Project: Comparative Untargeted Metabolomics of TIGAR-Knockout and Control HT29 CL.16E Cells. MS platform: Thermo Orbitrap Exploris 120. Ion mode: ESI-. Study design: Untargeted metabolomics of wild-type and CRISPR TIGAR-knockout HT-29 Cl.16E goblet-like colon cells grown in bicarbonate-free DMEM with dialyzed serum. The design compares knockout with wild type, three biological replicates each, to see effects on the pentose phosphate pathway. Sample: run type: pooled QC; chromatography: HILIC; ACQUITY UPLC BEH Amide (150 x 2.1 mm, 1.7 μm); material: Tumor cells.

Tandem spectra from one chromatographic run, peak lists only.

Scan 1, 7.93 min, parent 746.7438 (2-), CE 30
<mzs>187.195 201.071 202.079 202.102 203.086 509.918 607.159 620.788 665.786 673.764 694.770 718.769 722.775 726.747 727.253 977.574 1036.543 1111.329 1376.217</mzs>
<intensities>2.6 19.4 100.0 5.0 62.1 2.7 3.1 4.9 11.5 15.3 4.4 7.9 3.5 38.5 7.0 2.7 3.0 3.1 3.0</intensities>

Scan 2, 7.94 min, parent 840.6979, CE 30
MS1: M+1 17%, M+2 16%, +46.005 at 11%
<mzs>201.071 202.079 203.086 612.796 628.769 718.596 718.760 719.764 726.752 734.734 735.735 779.731 787.719 828.731 840.699</mzs>
<intensities>7.4 53.4 29.5 26.0 17.1 2.1 74.6 3.3 4.6 100.0 4.9 3.9 6.8 2.6 61.6</intensities>

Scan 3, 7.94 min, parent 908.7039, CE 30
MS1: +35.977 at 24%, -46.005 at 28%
<mzs>201.071 202.079 202.977 203.087 718.757 824.730</mzs>
<intensities>13.6 100.0 2.3 51.2 2.1 20.4</intensities>

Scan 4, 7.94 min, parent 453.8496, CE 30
<mzs>201.072 202.079 203.086 370.872 400.868 437.872</mzs>
<intensities>14.6 100.0 48.0 3.2 5.3 2.1</intensities>

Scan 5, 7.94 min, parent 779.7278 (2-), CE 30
<mzs>160.753 201.071 202.079 203.086 339.704 415.145 620.199 665.781 673.767 718.762 726.749 779.729</mzs>
<intensities>2.6 18.1 100.0 55.8 2.6 2.9 2.7 4.5 4.0 6.8 15.2 17.5</intensities>

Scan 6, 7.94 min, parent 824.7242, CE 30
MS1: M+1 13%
<mzs>201.072 202.079 203.086 612.796 718.761 719.765 771.743 772.251 824.725</mzs>
<intensities>3.7 26.2 12.0 21.4 100.0 6.9 8.3 2.1 56.7</intensities>

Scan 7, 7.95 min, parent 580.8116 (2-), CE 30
<mzs>132.560 201.071 202.079 203.086 328.368 554.838 559.816</mzs>
<intensities>2.6 17.1 100.0 65.6 2.6 7.4 4.8</intensities>

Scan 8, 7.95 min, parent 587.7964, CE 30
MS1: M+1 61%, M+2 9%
<mzs>201.071 202.079 203.086 400.868 506.838</mzs>
<intensities>11.1 100.0 47.9 6.9 2.7</intensities>

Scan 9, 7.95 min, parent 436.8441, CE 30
<mzs>185.013 201.072 202.079 203.087 370.871 410.866</mzs>
<intensities>2.2 15.5 100.0 55.3 21.5 3.9</intensities>

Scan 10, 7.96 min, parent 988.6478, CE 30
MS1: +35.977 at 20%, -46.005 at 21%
<mzs>201.072 201.195 202.079 203.086 305.986 351.726 390.350 478.183 653.934</mzs>
<intensities>17.5 2.3 100.0 56.3 2.2 2.4 2.2 2.4 2.2</intensities>

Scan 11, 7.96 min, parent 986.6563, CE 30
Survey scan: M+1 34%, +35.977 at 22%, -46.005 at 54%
<mzs>201.071 202.059 202.079 203.086 426.495 930.702 946.654</mzs>
<intensities>16.9 2.4 100.0 50.4 2.0 2.4 2.9</intensities>

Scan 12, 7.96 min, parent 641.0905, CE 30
<mzs>92.077 94.997 188.940 201.071 202.079 203.086 205.080 244.825 360.870 570.809</mzs>
<intensities>2.4 3.2 2.3 14.6 100.0 50.8 2.1 2.8 2.2 3.6</intensities>

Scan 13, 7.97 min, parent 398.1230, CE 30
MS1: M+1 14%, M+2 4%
<mzs>61.988 201.071 202.079 203.087</mzs>
<intensities>43.8 18.7 100.0 55.3</intensities>

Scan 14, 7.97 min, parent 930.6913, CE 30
<mzs>201.071 202.079 203.086 382.274 824.729</mzs>
<intensities>16.6 100.0 58.3 2.7 6.0</intensities>

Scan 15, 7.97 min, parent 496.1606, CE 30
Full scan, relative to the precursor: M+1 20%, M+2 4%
<mzs>61.988 201.073 202.079 203.087 230.154 265.198</mzs>
<intensities>13.4 11.5 100.0 51.2 2.1 2.2</intensities>

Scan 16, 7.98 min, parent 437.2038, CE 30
<mzs>60.993 61.988 109.066 124.041 126.056 129.067 195.078 197.094 201.071 202.079 203.086 209.095 215.054 221.031 239.104 370.872 370.928 392.857 410.866 432.715</mzs>
<intensities>3.0 12.2 2.3 3.2 7.3 2.5 3.0 9.3 16.9 100.0 55.8 3.3 2.5 3.1 2.6 45.4 4.2 2.4 8.9 2.4</intensities>

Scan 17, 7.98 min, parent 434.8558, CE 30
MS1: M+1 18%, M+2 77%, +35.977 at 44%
<mzs>58.003 201.071 202.079 203.086 282.249 382.891 391.832 408.877</mzs>
<intensities>2.1 14.8 100.0 51.5 2.2 2.3 2.1 6.0</intensities>

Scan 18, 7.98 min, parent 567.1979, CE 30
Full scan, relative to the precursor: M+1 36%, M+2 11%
<mzs>61.988 116.850 165.970 198.949 201.072 202.079 203.086 410.362</mzs>
<intensities>9.9 2.1 2.2 2.3 15.5 100.0 54.9 2.3</intensities>

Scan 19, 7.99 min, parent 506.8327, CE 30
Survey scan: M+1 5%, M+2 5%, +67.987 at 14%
<mzs>90.108 158.926 201.071 202.079 203.086 400.870</mzs>
<intensities>3.0 3.5 17.2 100.0 55.2 11.8</intensities>

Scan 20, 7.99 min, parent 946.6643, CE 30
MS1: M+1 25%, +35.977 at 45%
<mzs>201.071 202.057 202.079 202.102 203.086 591.458 795.622</mzs>
<intensities>9.1 3.0 100.0 5.2 46.8 2.8 3.0</intensities>

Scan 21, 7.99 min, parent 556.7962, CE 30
<mzs>61.037 201.071 202.079 202.102 203.086 214.758 227.165 530.818</mzs>
<intensities>2.6 12.3 100.0 6.0 52.9 3.2 2.8 6.6</intensities>

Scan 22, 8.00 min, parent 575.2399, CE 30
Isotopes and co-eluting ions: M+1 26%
<mzs>135.114 201.071 202.055 202.079 203.086 232.277</mzs>
<intensities>2.5 16.0 5.5 100.0 45.8 3.1</intensities>

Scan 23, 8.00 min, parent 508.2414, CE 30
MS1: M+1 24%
<mzs>61.989 121.929 201.072 202.079 203.087 222.011</mzs>
<intensities>3.8 2.6 14.2 100.0 49.7 2.8</intensities>

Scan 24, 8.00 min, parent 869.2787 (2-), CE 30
<mzs>188.275 201.072 202.079 202.102 203.087 327.478 1623.037 1735.013</mzs>
<intensities>4.1 17.2 100.0 5.5 63.7 4.4 6.3 6.0</intensities>

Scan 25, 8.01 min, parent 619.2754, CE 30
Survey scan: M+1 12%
<mzs>166.848 201.072 202.079 203.086 249.158 350.424 384.744 399.469 455.396</mzs>
<intensities>2.8 15.4 100.0 56.6 2.7 2.9 2.4 2.8 2.6</intensities>

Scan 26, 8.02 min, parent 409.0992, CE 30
<mzs>60.993 61.989 72.993 78.959 119.017 126.057 129.068 143.072 187.062 197.093 201.072 202.055 202.079 202.102 203.087 214.120 221.031 245.086 310.877 391.235 400.870</mzs>
<intensities>4.0 11.3 4.6 3.5 26.6 4.9 3.2 3.0 9.6 4.3 18.5 6.0 100.0 5.9 49.6 4.0 21.7 4.8 4.1 7.0 6.5</intensities>

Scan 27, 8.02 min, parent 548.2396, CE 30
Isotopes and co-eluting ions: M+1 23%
<mzs>134.130 201.071 202.055 202.079 203.087</mzs>
<intensities>2.7 20.0 6.4 100.0 49.2</intensities>

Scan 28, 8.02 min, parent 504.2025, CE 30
<mzs>201.072 202.055 202.079 203.086 478.813</mzs>
<intensities>17.5 6.6 100.0 61.1 3.9</intensities>

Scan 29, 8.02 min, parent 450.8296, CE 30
<mzs>50.999 63.956 95.953 139.907 201.071 202.079 203.086</mzs>
<intensities>2.7 2.4 2.4 2.8 14.2 100.0 49.0</intensities>

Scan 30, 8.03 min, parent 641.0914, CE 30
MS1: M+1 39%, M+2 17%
<mzs>94.997 96.994 173.026 175.022 201.071 202.059 202.079 203.086 312.955 367.026 616.768</mzs>
<intensities>19.5 2.2 8.0 2.7 13.5 2.4 100.0 59.2 2.1 2.3 2.7</intensities>
